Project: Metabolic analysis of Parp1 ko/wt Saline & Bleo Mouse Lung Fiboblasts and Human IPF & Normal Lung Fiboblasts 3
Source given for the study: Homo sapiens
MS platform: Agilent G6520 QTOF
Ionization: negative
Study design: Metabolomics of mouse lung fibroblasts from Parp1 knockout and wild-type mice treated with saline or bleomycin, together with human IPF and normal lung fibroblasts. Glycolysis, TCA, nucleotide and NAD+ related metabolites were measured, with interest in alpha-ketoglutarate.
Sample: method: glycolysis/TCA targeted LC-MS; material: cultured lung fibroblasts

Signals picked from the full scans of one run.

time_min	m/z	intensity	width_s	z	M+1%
20.61	305.021	7.2e2	13	-	-
20.61	882.021	5.8e2	26	-	-
20.61	195.028	5.7e2	10	-	-
20.63	470.254	9.9e2	99	-	-
20.63	197.808	6.2e2	33	-	-
20.64	250.977	8.6e2	34	-	-
20.64	223.018	7.0e2	20	-	-
20.68	171.138	6.9e2	10	-	-
20.69	121.030	6.6e2	24	-	-
20.69	882.032	5.2e2	5	-	-
20.71	330.917	8.0e2	31	-	-
20.71	235.181	6.2e2	41	-	-
20.73	285.099	1.1e3	11	-	-
20.73	255.823	8.4e2	40	-	-
20.73	156.989	8.2e2	37	-	-
20.73	233.924	7.5e2	37	-	-
20.74	248.042	1.2e3	48	-	-
20.76	255.819	8.5e2	7	-	-
20.78	192.956	7.4e2	57	-	-
20.78	250.038	6.0e2	12	-	-
20.78	211.930	5.5e2	25	-	-
20.81	292.889	7.2e2	47	-	-
20.81	312.906	7.0e2	88	-	-
20.81	513.294	5.8e2	28	-	-
20.83	274.051	1.2e3	71	-	-
20.83	176.044	7.9e2	9	-	-
20.83	442.014	5.4e2	14	-	-
20.84	1063.021	7.7e2	32	-	-
20.84	472.251	6.4e2	13	-	-
20.84	982.390	6.1e2	9	-	-
20.84	1046.004	5.8e2	12	-	-
20.86	983.996	1.3e3	25	-	-
20.86	195.033	6.3e2	25	-	-
20.86	209.069	5.4e2	18	-	-
20.88	755.985	1.0e3	20	-	-
20.88	132.934	5.8e2	9	-	-
20.89	978.973	6.5e2	20	-	-
20.89	156.945	6.3e2	35	-	-
20.91	115.074	9.0e2	18	-	-
20.91	489.276	7.5e2	30	-	-
20.93	312.909	5.4e2	5	-	-
20.93	316.063	5.3e2	63	-	-
20.94	171.136	8.1e2	17	-	-
20.94	121.034	6.5e2	9	-	-
20.94	488.279	5.5e2	32	-	-
20.96	325.018	1.1e3	31	1	30
20.96	234.920	9.1e2	37	-	-
20.96	635.351	5.4e2	46	-	-
20.99	939.997	7.4e2	8	-	-
21.03	285.097	1.2e3	6	-	-
21.03	270.934	8.3e2	33	-	-
21.04	250.980	8.7e2	21	-	-
21.04	116.970	7.9e2	24	-	-
21.04	177.040	5.2e2	9	-	-
21.06	233.922	8.3e2	8	-	-
21.08	132.938	6.3e2	45	-	-
21.08	195.809	5.4e2	26	-	-
21.09	208.071	8.5e2	155	-	-
21.11	345.088	8.4e2	27	-	-
21.14	94.980	5.5e2	17	-	-
21.14	327.015	5.3e2	31	-	-
21.16	1005.970	7.6e2	19	-	-
21.16	709.940	5.9e2	99	-	-
21.16	287.911	5.7e2	27	-	-
21.18	193.053	8.9e2	69	-	-
21.18	489.282	7.4e2	23	-	-
21.18	513.297	7.4e2	38	-	-
21.18	255.819	7.4e2	15	-	-
21.18	444.239	5.5e2	61	-	-
21.19	250.975	6.5e2	7	-	-
21.19	162.837	5.5e2	36	-	-
21.21	192.957	7.8e2	36	-	-
21.21	246.889	6.9e2	37	-	-
21.21	503.273	6.3e2	133	-	-
21.23	219.844	5.6e2	38	-	-
21.24	234.924	9.3e2	12	-	-
21.24	115.075	8.6e2	14	-	-
21.24	233.924	8.6e2	25	-	-
21.24	423.094	5.7e2	19	-	-
21.24	195.028	5.5e2	8	-	-
21.26	306.075	7.8e2	10	-	-
21.28	171.136	7.8e2	21	-	-
21.29	489.272	6.3e2	7	-	-
21.29	503.280	5.3e2	9	-	-
21.31	156.989	6.9e2	34	-	-
21.31	214.912	5.3e2	7	-	-
21.33	157.122	1.2e3	25	-	-
21.34	194.902	1.2e3	10	-	-
21.34	195.032	5.6e2	6	-	-
21.38	241.215	7.4e2	26	-	-
21.38	255.819	6.9e2	5	-	-
21.39	176.047	1.0e3	18	-	-
21.39	1063.014	9.5e2	27	-	-
21.39	197.040	6.9e2	18	-	-
21.39	212.928	5.4e2	13	-	-
21.41	306.071	5.6e2	6	-	-
21.43	257.818	1.1e3	58	-	-
21.44	177.038	5.2e2	13	-	-
21.46	984.009	1.2e3	36	-	-
21.46	132.937	7.4e2	42	-	-
21.48	248.041	1.0e3	13	-	-
21.49	345.087	8.0e2	28	-	-
21.49	235.177	6.6e2	15	-	-
21.49	364.885	6.1e2	16	-	-
21.49	472.252	5.9e2	14	-	-
21.51	989.012	5.2e2	13	-	-
21.51	197.806	5.2e2	12	-	-
21.53	312.905	9.1e2	21	-	-
21.53	1007.998	6.4e2	118	-	-
21.53	339.028	5.4e2	8	-	-
21.54	285.099	1.1e3	45	-	-
21.54	270.935	5.9e2	24	-	-
21.54	212.925	5.5e2	25	-	-
21.56	234.921	1.1e3	44	-	-
21.56	284.267	7.2e2	48	-	-
21.56	211.930	6.2e2	13	-	-
21.56	199.167	5.6e2	20	-	-
21.56	257.920	5.4e2	9	-	-
21.58	194.906	1.2e3	15	-	-
21.61	116.971	7.9e2	57	-	-
21.61	219.847	6.0e2	6	-	-
21.63	287.908	6.4e2	48	-	-
21.63	171.138	5.9e2	12	-	-
21.63	364.890	5.2e2	10	-	-
21.66	255.823	7.5e2	27	-	-
21.66	241.215	7.4e2	17	-	-
21.66	306.075	7.0e2	14	-	-
21.66	1010.019	6.2e2	25	-	-
21.68	263.054	8.6e2	16	-	-
21.68	121.033	5.3e2	11	-	-
21.69	221.842	6.7e2	20	-	-
21.71	487.280	1.1e3	14	-	-
21.73	984.008	1.2e3	23	-	-
21.73	339.025	8.4e2	15	-	-
21.74	250.978	7.0e2	27	-	-
21.74	856.981	7.0e2	18	-	-
21.74	336.897	6.6e2	54	-	-
21.74	581.955	6.2e2	27	-	-
21.76	248.044	1.1e3	19	-	-
21.78	513.300	5.4e2	16	-	-
21.79	292.890	8.8e2	52	-	-
21.79	470.260	7.5e2	12	-	-
21.79	257.818	7.3e2	28	-	-
21.81	423.094	6.0e2	20	-	-
21.83	176.044	1.2e3	64	-	-
21.83	299.004	7.9e2	52	-	-
21.83	489.281	6.7e2	21	-	-
21.83	281.248	6.0e2	14	-	-
21.83	171.135	5.6e2	6	-	-
21.84	116.974	9.5e2	7	-	-
21.84	940.004	6.5e2	34	-	-
21.84	197.808	6.4e2	18	-	-
21.84	287.913	5.6e2	9	-	-
21.84	197.046	5.6e2	12	-	-
21.84	246.886	5.4e2	12	-	-
21.86	882.022	6.1e2	69	-	-
21.88	256.237	1.1e3	37	-	-
21.88	129.091	5.9e2	21	-	-
21.89	285.100	1.2e3	22	-	-
21.89	263.051	6.4e2	14	-	-
21.89	978.971	5.5e2	7	-	-
21.91	345.089	7.9e2	30	-	-
21.91	310.900	6.8e2	24	-	-
21.91	336.899	6.5e2	13	-	-
21.91	132.936	5.6e2	22	-	-
21.93	274.049	1.3e3	19	-	-
21.94	339.030	7.0e2	21	-	-
21.94	270.935	6.3e2	13	-	-
21.94	327.013	5.8e2	11	-	-
21.98	256.234	1.2e3	22	-	-
21.98	489.274	7.8e2	38	-	-
21.98	218.005	5.9e2	11	-	-
21.98	121.030	5.3e2	14	-	-
21.98	156.990	5.1e2	16	-	-
21.99	160.841	7.3e2	16	-	-
21.99	488.274	5.5e2	13	-	-
22.01	314.908	7.2e2	15	-	-
22.01	470.255	6.5e2	35	-	-
22.04	248.045	8.8e2	8	-	-
22.04	241.217	7.0e2	25	-	-
22.08	136.890	1.0e3	46	-	-
22.08	505.988	8.8e2	14	-	-
22.08	284.267	6.1e2	22	-	-
22.08	197.808	6.0e2	10	-	-
22.09	196.902	5.9e2	9	-	-
22.09	306.077	5.2e2	12	-	-
22.13	171.103	6.7e2	9	-	-
22.13	197.042	5.5e2	19	-	-
22.14	959.977	1.1e3	12	-	-
22.14	156.944	9.2e2	80	-	-
22.14	195.032	6.7e2	10	-	-
22.16	157.124	1.0e3	7	-	-
22.16	270.939	6.5e2	7	-	-
22.19	693.971	6.2e2	78	-	-
22.19	209.066	5.1e2	23	-	-
22.21	256.235	1.2e3	69	-	-
22.21	234.922	8.5e2	4	-	-
22.21	177.035	5.5e2	8	-	-
22.21	132.935	5.4e2	24	-	-
22.23	292.893	7.7e2	25	-	-
22.23	121.032	5.3e2	13	-	-
22.24	193.052	1.2e3	25	-	-
22.24	299.003	7.9e2	24	-	-
22.24	171.100	5.7e2	19	-	-
22.24	909.053	5.6e2	80	-	-
22.26	274.051	1.2e3	82	-	-
22.26	276.932	5.1e2	19	-	-
22.28	233.924	9.7e2	52	-	-
22.28	115.075	6.7e2	29	-	-
22.31	285.100	1.1e3	4	-	-
22.31	263.052	8.3e2	8	-	-
22.33	984.004	1.3e3	83	-	-
22.33	827.985	1.2e3	86	-	-
22.33	284.264	7.7e2	22	-	-
22.33	327.014	7.4e2	11	-	-
22.33	882.025	7.2e2	41	-	-
22.33	1010.025	6.5e2	29	-	-
22.33	281.248	6.5e2	20	-	-
22.33	978.977	6.4e2	143	-	-
22.33	1007.994	6.3e2	34	-	-
22.33	709.943	6.3e2	6	-	-
22.33	186.971	6.3e2	11	-	-
22.33	223.022	5.6e2	8	-	-
22.33	940.003	5.5e2	22	-	-
22.34	292.889	8.3e2	11	-	-
22.34	208.067	7.8e2	7	-	-
22.34	339.028	6.2e2	11	-	-
22.34	1177.238	5.7e2	19	-	-
22.36	255.821	6.6e2	19	-	-
22.36	250.979	6.4e2	32	-	-
22.36	423.087	5.6e2	18	-	-
22.38	248.042	9.6e2	80	-	-
22.39	257.923	6.4e2	24	-	-
22.41	257.817	6.9e2	20	-	-
22.41	177.044	5.5e2	6	-	-
22.44	241.217	6.2e2	5	-	-
22.46	193.051	1.0e3	6	-	-
22.46	345.088	8.0e2	59	-	-
22.46	263.049	7.5e2	4	-	-
22.46	143.107	7.4e2	65	-	-
22.48	156.948	7.6e2	7	-	-
22.49	285.099	1.2e3	26	-	-
22.49	958.222	6.7e2	9	-	-
22.51	270.931	6.4e2	8	-	-
22.51	339.031	6.4e2	9	-	-
22.51	171.102	5.9e2	5	-	-
22.54	119.135	1.2e3	13	-	-
22.54	299.000	5.4e2	7	-	-
22.56	327.013	6.4e2	6	-	-
22.56	208.067	6.4e2	10	-	-
22.56	197.042	5.8e2	17	-	-
22.58	186.974	5.8e2	15	-	-
22.59	171.136	7.0e2	47	-	-
22.59	173.076	5.7e2	13	-	-
22.61	116.969	1.0e3	19	-	-
22.61	156.989	5.4e2	8	-	-
22.63	209.933	1.2e3	127	-	-
22.63	233.925	9.9e2	17	-	-
22.63	255.821	7.0e2	30	-	-
22.63	259.922	6.0e2	6	-	-
22.63	284.270	5.5e2	8	-	-
22.66	128.034	1.1e3	57	-	-
22.68	193.053	1.0e3	39	-	-
22.69	1010.011	5.4e2	24	-	-
22.71	306.076	7.1e2	15	-	-
22.73	336.900	6.9e2	13	-	-
22.73	327.017	6.1e2	13	-	-
22.73	171.101	5.3e2	21	-	-
22.78	208.072	6.9e2	29	-	-
22.78	241.216	6.3e2	22	-	-
22.79	195.033	6.5e2	62	-	-
22.79	219.846	5.6e2	24	-	-
22.81	173.079	5.1e2	6	-	-
22.84	195.029	6.1e2	9	-	-
22.84	121.031	5.4e2	19	-	-
22.86	211.929	7.8e2	26	-	-
22.86	882.021	6.8e2	7	-	-
22.86	332.914	5.8e2	18	-	-
22.86	339.025	5.3e2	18	-	-
22.88	257.816	7.4e2	9	-	-
22.89	364.887	8.9e2	55	-	-
22.89	521.981	7.8e2	12	-	-
22.89	250.977	6.7e2	14	-	-
22.89	856.984	5.8e2	14	-	-
22.89	423.086	5.2e2	10	-	-
22.91	299.005	6.2e2	38	-	-
22.93	959.976	1.2e3	15	-	-
22.93	263.051	7.8e2	48	-	-
22.93	257.923	6.7e2	28	-	-
22.93	1008.006	5.6e2	20	-	-
22.94	305.019	5.3e2	7	-	-
22.94	1177.241	5.1e2	22	-	-
22.96	209.067	5.4e2	23	-	-
22.98	234.923	1.1e3	41	-	-
22.98	171.133	5.7e2	12	-	-
22.98	192.956	5.4e2	10	-	-
22.98	227.201	5.2e2	17	-	-
22.98	327.017	5.1e2	21	-	-
22.99	292.890	1.1e3	48	-	-
23.01	173.077	5.3e2	41	-	-
23.04	856.979	7.6e2	58	-	-
23.04	316.061	5.2e2	6	-	-
23.06	330.915	1.3e3	44	-	-
23.06	270.935	6.3e2	28	-	-
23.06	287.913	6.2e2	8	-	-
23.06	171.103	5.5e2	10	-	-
23.09	257.819	6.8e2	9	-	-
23.09	171.138	5.4e2	7	-	-
23.11	209.933	1.3e3	83	-	-
23.11	192.956	5.2e2	8	-	-
23.14	487.284	8.4e2	42	-	-
23.14	259.914	5.2e2	8	-	-
23.16	176.044	1.1e3	35	-	-
23.16	882.023	6.6e2	77	-	-
23.16	227.201	6.5e2	13	-	-
23.18	345.084	5.3e2	9	-	-
23.19	186.972	6.3e2	25	-	-
23.21	336.900	7.2e2	11	-	-
23.21	270.938	5.6e2	7	-	-
23.23	211.929	6.1e2	10	-	-
23.26	310.900	8.4e2	39	-	-
23.26	306.073	6.8e2	46	-	-
23.28	983.316	6.6e2	7	-	-
23.28	327.013	5.2e2	28	-	-
23.29	299.007	7.4e2	12	-	-
23.31	116.971	8.6e2	53	-	-
23.31	305.023	5.5e2	4	-	-
23.33	223.018	5.9e2	28	-	-
23.33	887.989	5.3e2	11	-	-
23.34	263.053	7.8e2	13	-	-
23.38	250.977	5.2e2	16	-	-
23.39	143.105	5.6e2	16	-	-
23.41	171.134	6.4e2	11	-	-
23.43	195.032	6.2e2	6	-	-
23.44	959.980	1.2e3	28	-	-
23.44	866.005	5.8e2	17	-	-
23.44	728.994	5.2e2	45	-	-
23.46	193.053	1.2e3	17	-	-
23.48	234.921	1.3e3	65	-	-
23.48	270.936	5.8e2	16	-	-
23.49	336.900	7.6e2	5	-	-
23.49	299.002	6.3e2	23	-	-
23.49	489.280	5.6e2	15	-	-
23.51	330.917	1.1e3	72	-	-
23.51	1063.021	7.8e2	63	-	-
23.51	581.955	6.1e2	11	-	-
23.51	195.029	5.3e2	7	-	-
23.53	197.805	5.1e2	25	-	-
23.54	192.955	5.3e2	18	-	-
23.56	984.005	1.0e3	12	-	-
23.58	208.072	9.0e2	21	-	-
23.59	345.084	6.4e2	12	-	-
23.59	978.981	5.5e2	8	-	-
23.61	211.928	6.2e2	17	-	-
23.64	287.910	7.1e2	60	-	-
23.64	241.221	5.1e2	8	-	-
23.66	233.923	1.3e3	69	-	-
23.68	121.032	5.9e2	39	-	-
23.69	214.913	5.4e2	59	-	-
23.71	270.938	7.9e2	12	-	-
23.71	284.266	7.4e2	33	-	-
23.71	978.971	6.0e2	9	-	-
23.71	223.019	5.2e2	8	-	-
23.73	311.906	5.7e2	9	-	-
23.74	1010.021	7.2e2	104	-	-
23.74	327.019	6.8e2	13	-	-
23.74	192.956	5.3e2	19	-	-
23.76	1005.970	9.3e2	165	-	-
23.76	171.136	7.6e2	33	-	-
23.76	209.063	6.2e2	24	-	-
23.76	868.002	6.0e2	12	-	-
23.78	984.003	1.1e3	12	-	-
23.78	298.999	6.2e2	10	-	-
23.78	94.980	5.5e2	46	-	-
23.79	176.046	1.1e3	18	-	-
23.81	255.820	5.3e2	19	-	-
23.83	176.042	1.1e3	15	-	-
23.83	487.287	7.2e2	11	-	-
23.83	212.928	6.8e2	15	-	-
23.84	487.280	7.5e2	8	-	-
23.84	257.818	7.2e2	44	-	-
23.86	306.074	5.9e2	9	-	-
23.89	336.897	1.2e3	91	-	-
23.89	339.026	6.4e2	28	-	-
23.89	978.976	5.6e2	30	-	-
23.89	345.086	5.6e2	13	-	-
23.91	1007.997	7.0e2	73	-	-
23.91	909.057	5.8e2	53	-	-
23.93	195.032	5.6e2	15	-	-
23.96	423.092	6.0e2	31	-	-
23.98	306.078	6.2e2	7	-	-
23.98	989.012	5.3e2	14	-	-
24.01	299.002	6.8e2	10	-	-
24.03	257.925	7.4e2	42	-	-
24.03	305.021	5.9e2	13	-	-
24.04	255.819	6.8e2	29	-	-
24.08	259.920	5.6e2	8	-	-
24.09	332.910	8.1e2	17	-	-
24.09	263.052	7.8e2	4	-	-
24.11	982.425	5.4e2	10	-	-
